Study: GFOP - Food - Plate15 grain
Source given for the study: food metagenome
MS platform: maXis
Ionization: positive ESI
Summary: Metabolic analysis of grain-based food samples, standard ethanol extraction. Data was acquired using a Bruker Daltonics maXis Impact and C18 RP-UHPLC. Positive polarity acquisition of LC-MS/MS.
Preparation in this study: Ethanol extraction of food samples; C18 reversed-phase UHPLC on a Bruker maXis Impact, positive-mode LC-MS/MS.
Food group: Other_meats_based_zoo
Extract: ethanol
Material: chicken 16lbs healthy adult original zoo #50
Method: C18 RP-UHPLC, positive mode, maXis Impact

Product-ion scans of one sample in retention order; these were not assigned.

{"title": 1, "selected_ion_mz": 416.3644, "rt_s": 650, "mass_to_charge": [416.365, 205.124, 192.109, 191.106, 178.096, 177.092, 153.053, 152.080, 151.075, 150.068, 135.076, 123.081], "y": [28, 2, 3, 25, 2, 6, 3, 15, 100, 20, 3, 4]}

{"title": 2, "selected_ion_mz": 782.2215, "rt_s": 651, "mass_to_charge": [737.503, 679.460, 621.419, 583.893, 563.377, 554.373, 525.350, 505.336, 496.831, 496.330, 467.810, 467.308, 447.292, 438.790, 438.287, 409.268, 389.252, 380.246, 233.177, 184.073, 175.132, 117.091], "y": [24, 26, 19, 15, 15, 27, 35, 18, 18, 34, 20, 38, 20, 17, 36, 26, 17, 16, 17, 100, 24, 28]}

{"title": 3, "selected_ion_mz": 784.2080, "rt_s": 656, "mass_to_charge": [784.207, 737.504, 679.458, 621.420, 583.392, 554.875, 554.369, 525.853, 525.349, 505.336, 496.831, 496.331, 467.808, 467.309, 447.294, 438.289, 409.266, 389.249, 380.245, 186.124, 184.074, 117.092], "y": [100, 9, 8, 7, 6, 7, 10, 8, 11, 7, 9, 16, 7, 16, 10, 16, 14, 8, 8, 7, 21, 9]}

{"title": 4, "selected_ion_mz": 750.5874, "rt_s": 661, "mass_to_charge": [750.586, 338.279, 337.274, 314.277, 313.275, 262.256, 184.072, 115.076], "y": [100, 5, 12, 5, 15, 5, 5, 3]}

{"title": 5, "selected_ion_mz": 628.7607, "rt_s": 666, "mass_to_charge": [628.758, 622.412, 621.421, 616.479, 583.403, 563.383, 505.335, 496.835, 496.332, 467.318, 467.290, 447.289, 439.286, 438.800, 409.267, 389.253, 380.748, 117.091], "y": [100, 3, 7, 4, 2, 5, 3, 3, 5, 3, 3, 4, 3, 3, 4, 6, 4, 3]}

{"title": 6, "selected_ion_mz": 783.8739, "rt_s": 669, "mass_to_charge": [783.873, 737.503, 679.461, 621.421, 583.392, 563.375, 554.874, 554.371, 525.851, 525.349, 505.337, 496.831, 496.330, 467.808, 467.309, 447.293, 438.791, 438.288, 409.267, 380.245, 184.074, 117.091], "y": [100, 6, 6, 6, 6, 5, 5, 9, 5, 9, 6, 7, 12, 6, 11, 6, 6, 10, 10, 6, 6, 6]}

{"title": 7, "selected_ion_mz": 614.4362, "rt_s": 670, "mass_to_charge": [612.555, 612.485, 611.551, 611.427, 563.379, 175.141, 117.092, 87.046], "y": [52, 6, 100, 4, 5, 5, 8, 5]}

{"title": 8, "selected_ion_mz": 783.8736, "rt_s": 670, "mass_to_charge": [783.872, 737.504, 679.460, 621.418, 583.390, 563.379, 554.371, 525.851, 525.351, 505.336, 496.831, 496.329, 467.810, 467.307, 447.292, 438.788, 438.287, 409.267, 389.251, 380.247, 184.074, 117.090], "y": [100, 5, 6, 6, 6, 5, 6, 5, 8, 5, 6, 10, 5, 12, 8, 5, 12, 11, 5, 7, 7, 5]}

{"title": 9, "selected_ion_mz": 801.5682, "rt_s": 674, "mass_to_charge": [795.545, 784.203, 783.543, 737.501, 621.422, 583.391, 554.373, 525.855, 525.345, 505.337, 496.333, 467.809, 467.307, 447.293, 438.287, 409.264, 389.253, 380.249, 184.073, 175.132, 157.103, 117.092], "y": [60, 46, 48, 54, 44, 54, 61, 43, 56, 65, 55, 63, 100, 47, 89, 63, 49, 67, 43, 46, 43, 56]}

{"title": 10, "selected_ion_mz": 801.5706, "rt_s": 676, "mass_to_charge": [796.543, 783.872, 783.546, 737.500, 679.457, 621.414, 563.376, 554.373, 525.851, 525.351, 505.335, 496.831, 496.330, 467.310, 447.291, 438.788, 438.286, 409.266, 233.173, 186.123, 175.133, 117.089], "y": [46, 51, 68, 53, 63, 45, 41, 87, 50, 96, 52, 43, 100, 94, 54, 51, 87, 90, 44, 44, 44, 83]}

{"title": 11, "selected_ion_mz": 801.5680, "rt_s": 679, "mass_to_charge": [795.542, 737.501, 679.461, 641.434, 621.419, 583.395, 563.379, 554.372, 525.855, 525.350, 505.335, 496.833, 496.329, 467.814, 467.308, 447.297, 438.790, 438.290, 409.269, 389.250, 380.245, 175.133], "y": [48, 55, 46, 33, 32, 46, 36, 38, 54, 59, 39, 35, 75, 45, 73, 60, 38, 100, 58, 41, 53, 48]}

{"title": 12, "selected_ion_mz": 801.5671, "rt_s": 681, "mass_to_charge": [795.541, 737.503, 679.461, 621.417, 583.395, 563.379, 554.370, 525.853, 525.352, 505.332, 496.830, 496.329, 467.811, 467.307, 447.293, 438.284, 409.770, 409.268, 389.250, 380.245, 175.133, 117.092], "y": [47, 55, 46, 45, 45, 38, 67, 40, 56, 50, 54, 100, 41, 76, 52, 95, 45, 68, 47, 54, 48, 69]}
